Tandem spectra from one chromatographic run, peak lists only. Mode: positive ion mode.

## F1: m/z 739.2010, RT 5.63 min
>20%: 381.0947
5-20%: 359.1123 379.2460 382.0975

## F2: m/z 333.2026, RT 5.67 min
>20%: 333.1994
5-20%: 149.0619 156.0988 175.1021 197.0169 216.1218 217.0800 228.9977 253.1423 255.2374 315.1972 331.1759

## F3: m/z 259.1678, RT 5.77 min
>20%: 259.1660
5-20%: 141.9576 201.0560

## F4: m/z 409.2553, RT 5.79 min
>20%: 409.2557
5-20%: 238.0394 286.9816 296.1517 312.1357 322.1378 380.1048 398.1088
<5%: 268.9844 309.1359 330.1191 345.2484 346.8666 357.0839

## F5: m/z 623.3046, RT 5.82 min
>20%: 323.1448 324.1471 621.4214

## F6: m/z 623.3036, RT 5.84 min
>20%: 323.1439 621.4166
5-20%: 324.1469

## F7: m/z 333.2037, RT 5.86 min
>20%: 333.2017
5-20%: 118.9242 140.0094 160.9887 163.9843 195.0976 204.9245 226.0355 275.1873 286.1149 312.0304 326.0286
<5%: 331.1994

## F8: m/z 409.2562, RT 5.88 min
>20%: 409.2558
5-20%: 117.0903 127.0407 219.1684 255.0871 267.0057 311.1478 316.0835 325.1521 348.1269 349.1511 367.1894 407.1288
<5%: 99.0781 201.0759 203.1014 282.0055 295.1443 303.1109 332.7529 336.1700 355.1294

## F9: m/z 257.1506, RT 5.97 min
>20%: 257.1502
5-20%: 81.0706 93.0692 127.0764 136.0788 149.0124 149.0568 155.1024 161.0585 167.1144 168.1096 177.0545 195.0284 195.1533 209.0626 212.0612 219.0409 221.1167 223.0269 225.0394 233.0245 234.0300 235.1656 239.0043 239.1664 242.0460 253.0146 255.1286

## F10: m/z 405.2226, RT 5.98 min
>20%: 152.0686 289.0275 322.2900 329.0617 332.0546 347.0736 357.0648 375.0756 382.0001 390.1021 403.1387 405.2227
5-20%: 123.0435 166.0520 181.0558 197.0075 227.0649 230.0376 262.2374 285.0771 294.1613 317.0179 371.9379 373.0841 374.0698 374.0898 382.1229 385.1887

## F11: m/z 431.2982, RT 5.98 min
>20%: 431.3003
5-20%: 168.0732 245.9791 280.1292 332.0764 387.2486 391.2355 429.2842
<5%: 83.0485 133.0688 287.1531 314.1863 333.2056 370.8125

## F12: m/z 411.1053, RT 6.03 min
>20%: 411.1106
5-20%: 159.1338 234.1730 297.1886 299.0277 309.2313 333.1915 345.1899 347.8904 354.0422 372.9292 373.1875 380.3524 380.6692 381.0383 389.1125 396.0847 409.2307 409.2587
<5%: 381.3891

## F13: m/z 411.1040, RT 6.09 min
>20%: 411.1092
5-20%: 119.0813 159.1372 206.0695 238.0794 291.1847 308.0172 323.1001 343.0061 401.9514 409.2552

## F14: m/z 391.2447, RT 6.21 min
>20%: 389.1191 391.2448
5-20%: 141.0647 154.0401 168.9984 195.0117 216.0763 232.0726 265.0642 271.1675 277.9688 285.0820 313.0415 313.0683 321.1805 331.0808 331.2468 342.0621 353.0809 359.0693 382.1855 382.7011 389.0742 389.1604
<5%: 316.0605 327.0369 360.0762 371.1613

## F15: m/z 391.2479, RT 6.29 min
>20%: 389.1201 391.2439
5-20%: 233.1163 359.0837
<5%: 133.0535 149.1251 224.1317 232.1307 233.2760 235.1217 270.0497 270.0796 273.0417 281.1186 285.0916 290.0604 306.1190 310.2437 343.1329 344.0935 345.1717 350.1085 351.2513 355.0630 361.0016 369.4032 374.1034 389.2520

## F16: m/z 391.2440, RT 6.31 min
>20%: 389.1212 391.2463
5-20%: 267.0110 298.1020 330.0692 331.0802 359.0821 360.0704 374.1017 389.2488
<5%: 169.0170 244.0833 268.0305 268.9060 269.0613 272.0588 295.1182 299.0650 299.0961 316.0541 317.7007 320.9785 344.0596 349.9935 357.0867 366.1018 385.1798 389.0767

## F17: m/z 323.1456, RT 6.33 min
>20%: 323.1455
5-20%: 159.0711 177.0401 189.1242 217.1438 220.0291 239.0485 255.9523 283.0813 288.0811 312.1298 317.9796 321.1655
<5%: 122.1026 253.8900 275.0915 283.0630 291.2861

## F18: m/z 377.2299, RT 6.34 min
>20%: 377.2309
5-20%: 320.9915 344.1746 375.1099
<5%: 95.0489 113.0753 165.0205 177.0499 185.0430 191.0107 247.0615 285.0906 287.0538 303.0924 324.1126 330.9663 348.1096 360.0809 366.4225 373.0180 375.1902 375.2199 375.2448

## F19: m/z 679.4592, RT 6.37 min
>20%: 679.4625
<5%: 127.0349 164.9242 175.1291 197.1039 233.1731 234.1741 333.9362 337.1974 344.0787 365.1532 367.1377 380.9926 409.0684 411.8110 436.0090 445.4449 469.1827 474.9361 492.9159 500.6968 563.5809 571.1009 591.1592 623.2474 649.9825 676.5066 677.2549

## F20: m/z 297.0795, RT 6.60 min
>20%: 109.1015 140.9350 163.0424 175.1429 197.0222 212.9817 217.0289 217.1452 227.0207 241.1898 248.9850 250.9865 265.0183 266.8867 267.0042 277.2130 278.2079 279.2181 281.0553 282.0514 282.9783 283.0304 286.0244 295.1885 297.0833
5-20%: 195.1296 249.9881 256.0515

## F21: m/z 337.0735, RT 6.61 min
>20%: 337.0716
5-20%: 206.9834 209.0496 302.9546 315.0603 335.2284
<5%: 97.9899 135.1202 282.0513 299.0715 332.9653 335.0662

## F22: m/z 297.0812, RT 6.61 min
>20%: 151.1095 153.0078 167.1392 191.0011 195.0319 205.0042 209.0306 225.0466 226.0422 228.9978 229.9864 249.0063 263.0412 265.0200 265.0476 267.0106 267.9870 268.9964 281.0503 282.0387 283.0308 284.0290

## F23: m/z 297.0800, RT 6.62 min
>20%: 99.0790 225.0385 227.0198 240.2375 266.9972 281.0550 283.0304
5-20%: 120.0818 135.0749 173.9563 178.9966 180.9784 196.9779 209.9900 211.0997 219.9840 220.0246 248.9871 265.0152 265.9926 268.9967 274.0941 276.0376 278.0087 282.0513 283.0007 284.0481 295.2157

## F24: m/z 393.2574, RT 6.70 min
>20%: 173.1300 203.0561 235.1311 266.9865 272.9261 277.1806 288.0570 288.1632 320.9181 326.0772 335.2397 354.1992 354.9069 372.6747 376.1368 391.1255

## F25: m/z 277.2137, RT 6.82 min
>20%: 277.2148
5-20%: 80.0596 85.0668 93.9728 99.0449 107.0863 111.0811 119.0816 122.1152 135.1150 141.0888 147.1019 149.1335 159.1353 161.1311 163.1477 177.0438 178.0117 220.0713 221.1252 225.1108 234.9617 238.0382 239.0106 248.0327 248.9769 256.0652 264.0741

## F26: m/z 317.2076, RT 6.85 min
>20%: 317.2069
5-20%: 84.0544 142.9979 181.1140 210.0845 215.1171 251.1710 299.1976

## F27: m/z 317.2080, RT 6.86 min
>20%: 317.2062
5-20%: 135.0844 185.0494 242.0779 299.2005
<5%: 101.0621 121.1011 139.1082 145.0634 178.0596 187.1044 254.0580 299.1701 300.1938 300.2293 315.1865

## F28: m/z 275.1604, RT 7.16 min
>20%: 275.1582
5-20%: 129.0640 204.9342 206.9473 215.0416 217.9102 218.0267 221.1209 234.0428 235.1117 237.0477 247.0566 267.0430
<5%: 177.0485 255.1762

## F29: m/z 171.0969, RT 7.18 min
>20%: 171.0964
5-20%: 111.0722 118.9555 131.9284 134.0088 136.1184 139.0323 148.0139 149.9377 150.0157 152.0390 155.0528 157.0830 163.0859

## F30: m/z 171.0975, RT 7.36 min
>20%: 155.0731 171.0977
5-20%: 114.9560 130.0057 130.0255 140.0843 150.0957 153.9582

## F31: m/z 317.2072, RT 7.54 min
>20%: 317.2105
5-20%: 105.0305 136.0854 159.1181 167.0966 185.0850 187.1141 278.9926

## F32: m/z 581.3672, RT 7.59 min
>20%: 581.3691
5-20%: 207.9075
<5%: 155.0595 236.1335 254.0525 265.2563 321.0522 337.1499 339.8536 406.9853 431.1353 435.0970 449.0189 471.9988 496.9275 501.0665 510.2877 533.2393 537.3433 540.5020 578.1398 578.3963 578.4191

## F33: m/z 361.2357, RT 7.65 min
>20%: 361.2337
5-20%: 275.1370 311.7218
<5%: 89.0434 199.0303 222.9329 235.0395 261.0638 271.0460 279.1548 291.0062 310.9881 319.0297 322.1113 335.0435 344.0323 344.0822 347.2539 359.1118

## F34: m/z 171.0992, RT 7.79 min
>20%: 171.0989
5-20%: 111.1167 131.0326 143.9957 145.0418 147.0675 150.0112 155.9572 158.0017 164.0508 164.0744

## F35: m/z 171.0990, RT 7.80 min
>20%: 171.0959
5-20%: 84.9581 107.0478 112.0453 115.0039 128.9487 128.9772 134.0831 144.0615 146.9949 149.0661 155.9691 159.0910 168.0563

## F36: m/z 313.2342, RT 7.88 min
>20%: 153.0901 313.2361
5-20%: 79.0568 154.0888 183.1324 184.9188 211.1296 232.9185 297.9074 300.0653 301.1457
<5%: 206.9786 241.1702

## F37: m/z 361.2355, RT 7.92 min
>20%: 361.2362
5-20%: 88.9790 154.0137 162.0600 273.1567 274.9647 276.9423 295.0037 313.9434 337.9655 358.3439

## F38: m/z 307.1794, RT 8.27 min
>20%: 307.1817
5-20%: 161.1332
<5%: 131.0834 147.0108 147.0553 148.9826 157.1273 162.1313 175.1396 187.1223 189.0211 196.8991 211.1145 222.0044 225.9982 229.0292 251.0856 267.9383 267.9947 285.0126 288.1473 298.8842

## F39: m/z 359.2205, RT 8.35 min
>20%: 359.2213
5-20%: 302.9714 326.9767
<5%: 87.9792 155.0978 221.1438 224.0450 229.0266 257.0367 277.2086 285.0643 291.1964 301.0299 306.1029 334.8566 350.2609 350.8583 357.4270

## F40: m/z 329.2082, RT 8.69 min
>20%: 329.2101
5-20%: 103.0515 137.0523 174.9888 223.1177 227.9446 264.0335 280.0751 287.2066 303.9193 309.9648 319.9615 327.1814 327.2303 327.2480
<5%: 274.9844 308.0238 315.2287 323.1366

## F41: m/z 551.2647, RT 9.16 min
>20%: 549.2491 551.2632
5-20%: 421.2359 435.2251 463.2121 521.2513
<5%: 251.1119 373.1599 393.2090 406.2314 407.2140 419.2089 420.2307 420.2787 431.2227 433.2019 449.1992 449.2729 461.1923 522.2594 526.9965 533.2510

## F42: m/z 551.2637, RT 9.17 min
>20%: 549.2485 551.2628
5-20%: 391.1952 392.1948 405.2045 420.2208 421.2311 433.2108 461.2065 493.2590 494.2536 521.2542 522.2598 523.2613 533.2452

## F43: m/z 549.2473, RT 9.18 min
>20%: 549.2483
5-20%: 421.2334 521.2535
<5%: 301.8937 312.1455 357.1043 376.1641 390.1304 391.2073 400.2720 403.1822 404.1578 417.1534 419.1869 419.2192 420.2318 421.1766 431.2369 433.2003 435.1839 447.2213 448.2107 449.2309 461.1934 463.2048 493.2513 494.2439 522.2585

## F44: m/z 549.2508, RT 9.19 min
>20%: 549.2518
5-20%: 521.2517
<5%: 248.1172 331.2248 375.1549 386.6759 390.1710 405.1999 406.2196 419.2180 419.2360 420.2257 433.2040 434.2453 435.1971 447.2181 448.2090 449.2358 461.1951 477.2766 493.2592 494.2639 522.2634 523.3679 533.2563 537.0350 546.4985 547.3429

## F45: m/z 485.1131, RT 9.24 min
>20%: 485.1137
<5%: 123.1195 223.0659 246.9951 249.9819 253.9725 289.7834 299.0779 300.0959 301.0688 302.0354 310.9393 347.2554 373.1028 382.1849 400.8339 419.9706 424.9795 426.9106 429.2468 431.2231 447.0566 457.0176 458.9482 463.0182 480.7935 481.8242 482.2677

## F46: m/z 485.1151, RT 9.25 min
>20%: 485.1117
<5%: 147.0387 195.1052 200.8787 224.8781 242.0690 252.8845 324.9844 344.9235 345.8680 365.9106 380.8946 384.2286 392.7737 414.9825 422.8263 428.5128 441.8595 455.2667 462.0955 462.2412 469.2209 474.8132 478.7979

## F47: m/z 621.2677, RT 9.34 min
>20%: 621.2713
5-20%: 547.2310 593.2679
<5%: 207.0881 401.1980 402.1917 403.1888 418.1702 419.2224 420.2297 431.1909 433.2068 445.1863 446.2062 447.2201 461.1907 474.1990 475.2109 501.2288 519.2083 519.2398 520.2425 521.2505 522.2623 534.1876 549.2439 594.2768 595.2839

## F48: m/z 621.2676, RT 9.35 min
>20%: 621.2712
5-20%: 420.2272 431.1844 432.1875 433.1974 446.1979 519.2442 521.2568 547.2338 593.2733
<5%: 191.0615 222.1156 357.1346 385.0667 403.1599 403.1933 405.1666 422.2390 447.2104 448.2274 461.2010 475.2004 497.9056 506.2297 521.1279 548.2628 549.2601 619.0721

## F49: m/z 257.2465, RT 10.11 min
>20%: 257.2425
5-20%: 89.0610 115.9678 117.9615 149.1275 169.0215 171.9760 191.1707 193.1162 203.1380 207.1405 212.1454 238.1065 239.2298 249.0875 255.1393 255.1631
<5%: 173.1289

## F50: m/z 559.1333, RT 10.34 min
>20%: 559.1321
5-20%: 299.0542
<5%: 232.9787 300.0637 357.0123 357.0634 358.0556 358.0872 360.0251 374.1044 494.8968 503.3185 555.4921

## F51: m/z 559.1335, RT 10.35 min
>20%: 559.1291
<5%: 195.9646 223.0620 225.0664 226.0584 227.9456 285.9474 287.0401 306.0217 334.9535 342.0119 342.2077 349.8830 364.1728 364.6923 372.1089 373.0504 373.0975 374.1368 388.1425 406.3216 447.1165 472.8972 515.9468 517.4330 554.6528 556.0583 556.5210

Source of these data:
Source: Citrus sinensis
Mass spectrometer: maXis 4G
Study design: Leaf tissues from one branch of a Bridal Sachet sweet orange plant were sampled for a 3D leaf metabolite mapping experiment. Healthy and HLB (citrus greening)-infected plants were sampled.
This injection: extract: ethanol (100%); material: leaf
Title: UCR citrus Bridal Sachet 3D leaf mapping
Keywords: citrus, orange, HLB, greening, leaf
Accession: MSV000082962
